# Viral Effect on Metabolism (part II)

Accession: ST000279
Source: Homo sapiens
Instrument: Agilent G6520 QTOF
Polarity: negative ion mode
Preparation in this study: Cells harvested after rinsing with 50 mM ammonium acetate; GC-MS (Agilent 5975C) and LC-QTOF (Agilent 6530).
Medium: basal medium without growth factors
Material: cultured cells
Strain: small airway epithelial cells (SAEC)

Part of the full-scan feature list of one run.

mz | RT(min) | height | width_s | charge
249.028 | 0.42 | 4.8e3 | 15 | -
263.043 | 0.62 | 1.9e3 | 40 | -
263.039 | 1.10 | 1.8e3 | 7 | -
263.043 | 1.22 | 1.8e3 | 10 | -
263.042 | 1.39 | 2.2e3 | 24 | -
232.923 | 1.42 | 2.5e3 | 24 | -
230.989 | 1.60 | 2.9e3 | 25 | -
336.326 | 1.62 | 2.7e4 | 7 | 1
59.014 | 1.64 | 9.9e3 | 9 | -
426.357 | 1.64 | 9.0e3 | 7 | 1
242.177 | 1.64 | 8.9e3 | 7 | 1
396.347 | 1.64 | 5.1e3 | 7 | 1
366.336 | 1.65 | 4.0e3 | 6 | -
230.991 | 1.67 | 2.2e3 | 9 | -
1015.984 | 1.67 | 1.8e3 | 61 | -
286.102 | 1.69 | 2.0e3 | 23 | -
755.454 | 1.72 | 3.2e3 | 8 | 1
414.252 | 1.72 | 3.1e3 | 11 | -
564.339 | 1.72 | 2.3e3 | 8 | -
781.469 | 1.72 | 2.2e3 | 6 | -
783.441 | 1.72 | 1.8e3 | 9 | -
590.346 | 1.72 | 1.8e3 | 6 | -
607.383 | 1.74 | 6.9e3 | 11 | 1
448.262 | 1.74 | 3.2e3 | 7 | -
502.250 | 1.74 | 2.9e3 | 8 | -
291.102 | 1.74 | 2.7e3 | 10 | -
475.299 | 1.74 | 2.6e3 | 17 | -
339.033 | 1.74 | 2.1e3 | 109 | -
432.264 | 1.75 | 4.0e3 | 11 | -
275.105 | 1.75 | 2.7e3 | 11 | -
205.053 | 1.75 | 2.2e3 | 21 | -
334.144 | 1.75 | 2.2e3 | 9 | -
517.286 | 1.75 | 2.1e3 | 20 | -
253.074 | 1.75 | 1.9e3 | 14 | -
661.370 | 1.75 | 1.9e3 | 9 | -
377.187 | 1.75 | 1.8e3 | 11 | -
446.269 | 1.75 | 1.8e3 | 8 | -
473.285 | 1.77 | 3.2e3 | 23 | -
220.064 | 1.77 | 2.4e3 | 12 | -
345.089 | 1.77 | 2.3e3 | 11 | -
529.284 | 1.77 | 2.2e3 | 8 | -
365.110 | 1.77 | 2.1e3 | 9 | -
592.326 | 1.77 | 1.9e3 | 8 | -
391.240 | 1.77 | 1.8e3 | 9 | -
202.054 | 1.79 | 3.5e3 | 10 | -
274.053 | 1.79 | 3.3e3 | 12 | -
351.094 | 1.79 | 2.8e3 | 10 | 1
635.359 | 1.79 | 2.6e3 | 18 | 1
418.252 | 1.79 | 2.5e3 | 10 | -
204.913 | 1.79 | 2.4e3 | 14 | -
388.132 | 1.79 | 2.3e3 | 11 | -
255.026 | 1.79 | 2.2e3 | 12 | -
262.075 | 1.79 | 1.8e3 | 12 | -
617.351 | 1.79 | 1.7e3 | 13 | -
253.021 | 1.80 | 5.8e3 | 12 | 1
461.288 | 1.80 | 3.3e3 | 20 | -
174.059 | 1.80 | 3.0e3 | 17 | -
435.280 | 1.80 | 2.4e3 | 6 | -
463.285 | 1.80 | 2.2e3 | 9 | -
247.044 | 1.82 | 1.1e4 | 9 | -
416.269 | 1.82 | 8.1e3 | 18 | 1
249.034 | 1.82 | 5.1e3 | 10 | -
275.220 | 1.82 | 4.1e3 | 12 | 1
665.339 | 1.82 | 2.4e3 | 12 | -
472.254 | 1.82 | 2.2e3 | 11 | -
61.989 | 1.82 | 2.1e3 | 17 | -
165.020 | 1.84 | 3.8e3 | 13 | -
470.254 | 1.84 | 3.4e3 | 15 | -
176.983 | 1.84 | 1.8e3 | 13 | -
444.245 | 1.84 | 1.7e3 | 13 | -
122.967 | 1.85 | 4.5e3 | 32 | -
121.029 | 1.85 | 3.9e3 | 15 | -
515.292 | 1.87 | 2.4e3 | 19 | -
513.293 | 1.89 | 2.6e3 | 16 | -
663.340 | 1.90 | 3.6e3 | 13 | -
447.274 | 1.90 | 3.6e3 | 22 | 1
304.170 | 1.90 | 1.8e3 | 21 | -
433.295 | 1.92 | 2.0e4 | 19 | 1
459.309 | 1.92 | 5.3e3 | 19 | 1
487.283 | 1.92 | 4.8e3 | 19 | 1
591.335 | 1.92 | 4.0e3 | 19 | 1
609.351 | 1.92 | 3.3e3 | 24 | -
449.288 | 1.92 | 3.2e3 | 21 | -
514.302 | 1.92 | 2.3e3 | 12 | -
365.229 | 1.92 | 2.0e3 | 9 | -
503.281 | 1.92 | 1.9e3 | 18 | -
347.211 | 1.92 | 1.7e3 | 20 | -
407.279 | 1.94 | 8.9e3 | 20 | 1
581.368 | 1.94 | 8.0e3 | 18 | 1
402.312 | 1.94 | 2.8e3 | 22 | -
489.289 | 1.94 | 2.7e3 | 21 | -
476.334 | 1.94 | 2.7e3 | 9 | -
599.375 | 1.94 | 2.5e3 | 18 | 1
665.332 | 1.94 | 1.9e3 | 7 | -
390.253 | 1.95 | 4.8e3 | 17 | -
571.496 | 1.95 | 2.9e3 | 13 | 1
585.341 | 1.95 | 1.8e3 | 16 | -
563.550 | 1.97 | 6.3e3 | 12 | 1
627.556 | 1.97 | 3.7e3 | 11 | 1
463.297 | 1.97 | 2.6e3 | 12 | -
426.357 | 1.99 | 1.1e4 | 17 | 1
396.347 | 1.99 | 7.0e3 | 16 | 1
599.525 | 1.99 | 6.2e3 | 11 | 1
591.581 | 1.99 | 3.5e3 | 12 | 1
535.519 | 1.99 | 3.3e3 | 11 | 1
626.545 | 1.99 | 1.9e3 | 10 | -
366.337 | 2.00 | 1.7e4 | 17 | -
253.092 | 2.00 | 4.5e3 | 20 | -
247.049 | 2.00 | 3.5e3 | 8 | -
350.306 | 2.00 | 2.0e3 | 28 | -
623.571 | 2.00 | 1.8e3 | 15 | 1
157.123 | 2.02 | 1.3e4 | 17 | 1
242.176 | 2.02 | 1.2e4 | 16 | 1
59.014 | 2.04 | 1.1e4 | 21 | -
308.295 | 2.04 | 8.9e3 | 13 | 1
334.311 | 2.04 | 2.9e3 | 13 | 1
336.327 | 2.05 | 1.7e5 | 13 | 1
367.342 | 2.05 | 4.7e3 | 21 | -
364.357 | 2.07 | 2.3e3 | 14 | 1
223.134 | 2.09 | 2.0e3 | 15 | -
512.971 | 2.09 | 2.0e3 | 13 | -
123.011 | 2.10 | 5.8e3 | 21 | -
285.099 | 2.10 | 2.1e3 | 7 | -
205.159 | 2.14 | 3.1e3 | 13 | -
498.958 | 2.15 | 2.0e3 | 14 | -
247.057 | 2.20 | 8.2e3 | 8 | 1
194.940 | 2.20 | 4.4e3 | 16 | -
188.941 | 2.20 | 3.9e3 | 11 | -
255.027 | 2.20 | 3.8e3 | 20 | -
168.964 | 2.20 | 3.5e3 | 16 | -
204.913 | 2.20 | 2.8e3 | 12 | -
215.035 | 2.20 | 2.3e3 | 20 | -
134.973 | 2.20 | 1.8e3 | 29 | -
233.045 | 2.22 | 1.3e4 | 18 | 1
177.042 | 2.22 | 5.9e3 | 18 | -
253.020 | 2.22 | 4.6e3 | 19 | -
498.951 | 2.22 | 1.9e3 | 11 | -
186.973 | 2.24 | 7.8e3 | 18 | -
156.949 | 2.24 | 3.4e3 | 16 | -
269.042 | 2.24 | 3.0e3 | 19 | -
154.947 | 2.25 | 2.6e4 | 17 | -
261.066 | 2.25 | 1.8e3 | 8 | -
172.957 | 2.29 | 3.4e4 | 17 | -
183.007 | 2.29 | 2.1e3 | 22 | -
136.936 | 2.30 | 7.9e3 | 17 | -
1016.983 | 2.30 | 1.9e3 | 11 | 1
174.956 | 2.32 | 3.7e3 | 17 | -
173.957 | 2.34 | 4.1e3 | 17 | -
155.947 | 2.34 | 3.7e3 | 17 | -
143.107 | 2.35 | 4.2e3 | 46 | -
115.076 | 2.35 | 2.9e3 | 20 | -
233.001 | 2.35 | 2.7e3 | 11 | -
232.924 | 2.37 | 4.0e3 | 16 | -
112.986 | 2.37 | 1.9e3 | 12 | -
125.007 | 2.39 | 1.6e4 | 13 | 1
1015.984 | 2.39 | 5.5e3 | 15 | 1
237.091 | 2.39 | 1.9e3 | 16 | -
129.091 | 2.40 | 2.0e3 | 15 | -
116.072 | 2.40 | 1.8e3 | 23 | -
119.036 | 2.42 | 3.6e5 | 6 | 1
982.992 | 2.42 | 2.9e5 | 4 | 1
966.997 | 2.42 | 1.9e5 | 10 | 1
255.233 | 2.42 | 1.4e5 | 7 | 1
966.001 | 2.42 | 9.3e4 | 10 | -
283.264 | 2.42 | 8.5e4 | 9 | 1
805.985 | 2.42 | 8.3e4 | 4 | 1
1040.040 | 2.42 | 7.4e4 | 3 | 1
1033.988 | 2.42 | 6.7e4 | 4 | 1
955.972 | 2.42 | 4.1e4 | 4 | 1
996.011 | 2.42 | 4.0e4 | 4 | 1
940.001 | 2.42 | 2.9e4 | 12 | 1
253.217 | 2.42 | 2.0e4 | 4 | -
1176.235 | 2.42 | 1.8e4 | 4 | 1
281.248 | 2.42 | 1.6e4 | 5 | 1
137.027 | 2.42 | 1.5e4 | 4 | -
705.991 | 2.42 | 1.3e4 | 15 | 1
227.201 | 2.42 | 1.2e4 | 6 | 1
241.217 | 2.42 | 1.2e4 | 4 | -
882.995 | 2.42 | 8.1e3 | 8 | 1
311.168 | 2.42 | 8.0e3 | 6 | -
325.184 | 2.42 | 7.6e3 | 6 | 1
727.993 | 2.42 | 6.8e3 | 4 | -
269.247 | 2.42 | 5.8e3 | 5 | -
867.002 | 2.42 | 5.1e3 | 13 | 1
279.232 | 2.42 | 4.7e3 | 5 | -
339.201 | 2.42 | 4.6e3 | 8 | -
715.972 | 2.42 | 4.2e3 | 13 | -
1031.979 | 2.42 | 3.7e3 | 4 | 1
297.152 | 2.42 | 3.1e3 | 11 | -
199.169 | 2.42 | 2.9e3 | 15 | -
866.006 | 2.42 | 2.9e3 | 9 | -
1174.220 | 2.42 | 2.8e3 | 5 | -
265.147 | 2.42 | 2.8e3 | 14 | -
292.891 | 2.42 | 2.7e3 | 8 | -
581.957 | 2.42 | 2.7e3 | 4 | -
367.351 | 2.42 | 2.6e3 | 11 | -
827.986 | 2.42 | 2.5e3 | 4 | -
1008.032 | 2.42 | 2.2e3 | 15 | -
855.980 | 2.42 | 2.1e3 | 6 | -
1083.987 | 2.42 | 2.1e3 | 3 | -
